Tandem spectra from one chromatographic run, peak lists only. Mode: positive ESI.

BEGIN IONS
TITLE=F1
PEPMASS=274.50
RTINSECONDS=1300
149.0225 999
150.0262 165
270.2797 69
205.0843 67
81.0690 58
256.2995 52
263.2369 52
57.0690 51
95.0842 50
67.0538 44
121.0277 39
245.2274 34
171.0997 33
135.1149 31
69.0688 31
237.2194 29
121.1011 28
55.0534 27
END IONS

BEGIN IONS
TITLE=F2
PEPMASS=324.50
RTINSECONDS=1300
312.3596 999
311.2529 243
313.3654 214
279.2271 191
313.2733 185
151.0965 138
305.2416 127
95.0842 118
281.2454 118
304.2976 114
107.0746 104
147.0784 99
249.1849 92
133.0949 92
109.0993 87
282.2486 87
81.0690 86
121.1005 84
END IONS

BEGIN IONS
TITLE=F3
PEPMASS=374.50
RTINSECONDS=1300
149.0220 999
363.3059 600
333.2960 388
357.2813 368
195.1216 355
368.3869 345
354.3398 339
338.3403 311
355.0717 305
361.3074 302
337.3083 288
133.0929 287
151.0963 278
365.1786 270
371.3116 242
360.3512 238
89.0594 232
368.3084 216
END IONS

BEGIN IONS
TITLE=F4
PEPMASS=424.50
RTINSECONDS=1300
415.3342 999
405.3565 987
403.3405 860
421.3442 860
413.3404 668
387.3250 627
389.3371 615
401.3385 565
385.3092 543
419.3307 383
407.3310 357
417.3351 346
411.3243 346
239.1488 312
133.0929 269
391.3254 257
404.3400 251
361.3085 239
END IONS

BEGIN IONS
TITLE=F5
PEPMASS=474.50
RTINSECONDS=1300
449.3634 999
431.3530 944
463.3434 770
467.3714 743
389.3400 618
465.3603 571
405.3722 528
413.3416 513
223.1685 495
433.3655 486
403.3555 472
415.3553 449
432.3542 442
450.3627 440
445.3338 419
401.3403 387
419.3513 377
447.3427 365
END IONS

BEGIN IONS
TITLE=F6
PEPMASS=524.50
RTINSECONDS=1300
503.4061 999
501.3920 928
505.3291 838
519.4030 734
507.3524 706
521.4173 659
517.3870 489
475.3955 467
504.4094 460
281.2465 447
502.3968 428
515.3703 388
485.3949 381
520.4074 351
522.4252 351
467.3849 337
281.0510 334
509.3678 320
END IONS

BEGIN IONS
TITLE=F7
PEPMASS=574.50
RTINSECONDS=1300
561.4827 999
559.4664 934
551.3694 894
279.2310 830
557.3616 692
552.3876 645
553.3856 645
560.4719 569
563.4188 471
559.3877 466
555.3572 452
562.4890 383
554.3921 325
550.6306 283
295.2258 277
519.4053 271
565.4459 253
558.3649 245
END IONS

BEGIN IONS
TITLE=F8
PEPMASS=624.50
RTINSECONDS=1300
619.4730 999
617.4559 948
621.4587 614
620.4738 593
615.4453 540
609.4557 536
618.4614 518
605.4348 507
607.4385 486
610.1829 437
281.2479 374
616.4427 361
355.0697 357
613.4174 356
603.4932 337
611.1805 334
601.4783 332
601.3738 303
END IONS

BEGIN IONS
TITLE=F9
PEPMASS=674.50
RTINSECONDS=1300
651.4570 999
663.4695 754
184.0729 617
664.4564 578
655.4139 523
545.3091 498
657.4298 459
659.4249 452
661.4395 438
665.4372 436
650.4454 430
671.4125 380
653.4410 357
652.4644 337
323.1810 314
658.4514 310
527.2970 272
489.2431 267
END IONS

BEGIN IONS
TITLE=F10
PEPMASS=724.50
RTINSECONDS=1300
184.0746 999
701.5613 543
702.5594 282
719.5630 169
703.5604 165
717.5743 132
185.0780 113
705.5040 109
706.5486 93
704.5633 93
721.5554 91
720.5654 79
718.5649 67
680.4407 62
715.5403 58
717.4707 57
707.4685 55
713.4294 54
END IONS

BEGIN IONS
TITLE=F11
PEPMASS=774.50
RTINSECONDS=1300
758.5666 999
759.5717 742
760.5799 534
184.0719 338
761.5856 237
185.0749 90
737.4518 86
756.5552 84
762.5872 67
770.5204 60
772.5775 58
757.5657 49
768.5657 39
738.4567 39
739.4547 35
766.5668 34
767.5655 33
769.5641 32
END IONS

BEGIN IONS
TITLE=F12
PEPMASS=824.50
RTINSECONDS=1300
806.5663 999
820.5255 642
808.5812 613
807.5712 556
184.0722 375
810.5991 343
821.5295 314
809.5883 287
822.5359 264
811.6328 246
804.5499 225
812.6180 173
805.5504 146
761.4479 96
814.5612 91
813.6149 84
800.5320 74
815.5554 71
END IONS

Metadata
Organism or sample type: Homo sapiens
Acquired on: TripleTOF 5600+
Study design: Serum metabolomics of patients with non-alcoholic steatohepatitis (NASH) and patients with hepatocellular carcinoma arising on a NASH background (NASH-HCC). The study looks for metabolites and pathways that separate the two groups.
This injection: material: serum; method: SWATH positive mode; clinical group: NASH without carcinoma
Study: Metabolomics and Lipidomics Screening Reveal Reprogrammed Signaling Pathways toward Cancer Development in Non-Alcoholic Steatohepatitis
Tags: NASH, HCC, Cancer, Metabolomics
